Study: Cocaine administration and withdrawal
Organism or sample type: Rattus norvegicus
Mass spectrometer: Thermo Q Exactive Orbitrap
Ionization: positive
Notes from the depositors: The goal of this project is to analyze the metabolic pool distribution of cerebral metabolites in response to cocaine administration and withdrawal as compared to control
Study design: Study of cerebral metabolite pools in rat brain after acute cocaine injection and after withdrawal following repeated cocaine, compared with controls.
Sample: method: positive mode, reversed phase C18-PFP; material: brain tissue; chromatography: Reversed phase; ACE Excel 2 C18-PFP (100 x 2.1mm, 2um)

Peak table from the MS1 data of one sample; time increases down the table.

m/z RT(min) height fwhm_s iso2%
707.8 3.03 4.6e4 5 -
358.2 3.03 4.4e4 2 -
591.2 3.03 4.2e4 5 -
104.3 3.03 3.8e4 113 -
322.2 3.03 3.7e4 3 -
644.2 3.03 3.5e4 7 -
808.4 3.03 3.2e4 3 -
576.5 3.03 3.2e4 3 -
636.2 3.03 2.8e4 8 -
278.2 3.03 2.6e4 5 -
207.0 3.03 2.6e4 12 -
714.5 3.03 2.6e4 4 -
764.4 3.03 2.6e4 11 -
704.4 3.03 2.5e4 3 -
692.3 3.03 5.2e4 5 -
777.7 3.03 4.3e4 4 -
958.4 3.03 3.8e4 2 -
769.1 3.03 3.4e4 4 -
703.2 3.03 3.1e4 2 -
840.4 3.03 3.0e4 3 -
792.5 3.03 2.4e4 3 -
999.6 3.03 2.4e4 4 -
617.5 3.04 8.3e4 3 -
765.2 3.04 6.7e4 4 -
779.7 3.04 5.7e4 3 -
784.2 3.04 4.9e4 3 -
778.4 3.04 4.1e4 5 -
776.3 3.04 3.7e4 6 -
718.6 3.04 2.8e4 9 -
823.2 3.04 2.6e4 2 -
536.3 3.04 2.4e4 4 -
633.6 3.04 2.4e4 2 -
770.3 3.05 9.0e4 2 -
548.4 3.05 7.9e4 3 -
550.4 3.05 6.2e4 2 -
931.5 3.05 4.5e4 4 -
612.5 3.05 3.9e4 4 -
780.2 3.05 3.8e4 5 -
724.8 3.05 3.7e4 2 -
332.2 3.05 3.6e4 3 -
697.1 3.05 2.9e4 3 -
591.9 3.05 8.3e4 4 -
776.8 3.05 7.1e4 3 -
788.5 3.05 6.1e4 4 -
578.5 3.05 4.8e4 4 -
719.5 3.05 4.6e4 6 -
444.9 3.05 3.2e4 2 -
620.2 3.05 2.5e4 4 -
742.6 3.06 9.6e4 4 -
980.9 3.06 7.8e4 3 26
775.4 3.06 4.6e4 5 -
459.3 3.06 3.5e4 2 -
481.5 3.06 3.2e4 3 -
784.8 3.06 2.7e4 5 -
868.6 3.06 2.6e4 4 -
232.1 3.06 2.4e4 6 -
731.0 3.07 4.7e4 3 -
795.3 3.07 4.4e4 4 -
172.2 3.07 4.0e4 29 -
620.5 3.07 2.7e4 4 -
763.1 3.07 5.3e4 4 -
819.5 3.07 4.2e4 4 -
807.5 3.07 3.8e4 3 -
750.1 3.07 3.4e4 5 -
768.7 3.07 3.4e4 6 -
622.1 3.07 3.1e4 4 -
766.1 3.07 3.1e4 2 -
833.3 3.07 2.9e4 3 -
852.4 3.07 2.8e4 2 -
600.3 3.07 2.6e4 4 -
749.1 3.07 2.6e4 2 -
881.7 3.07 2.6e4 2 -
774.5 3.08 6.8e4 4 -
877.3 3.08 5.1e4 2 -
619.8 3.08 4.0e4 2 -
772.0 3.08 4.0e4 4 -
931.1 3.08 3.8e4 2 -
824.5 3.08 3.5e4 2 -
658.5 3.08 3.1e4 3 -
611.2 3.08 3.0e4 5 -
746.0 3.08 2.9e4 2 -
613.8 3.08 2.8e4 5 -
820.2 3.08 2.8e4 4 -
653.5 3.08 2.6e4 2 -
851.1 3.08 2.4e4 9 -
585.9 3.09 7.8e4 3 -
753.3 3.09 6.6e4 3 -
827.8 3.09 6.0e4 3 -
702.2 3.09 4.8e4 3 -
817.9 3.09 4.0e4 3 -
852.9 3.09 3.8e4 3 -
737.8 3.09 3.6e4 4 -
686.3 3.09 3.3e4 7 -
190.2 3.09 3.0e4 4 -
857.3 3.09 2.8e4 2 -
801.5 3.09 2.6e4 2 -
586.3 3.10 1.0e5 4 -
156.1 3.10 9.0e4 2 -
828.6 3.10 8.4e4 2 -
732.0 3.10 7.7e4 5 -
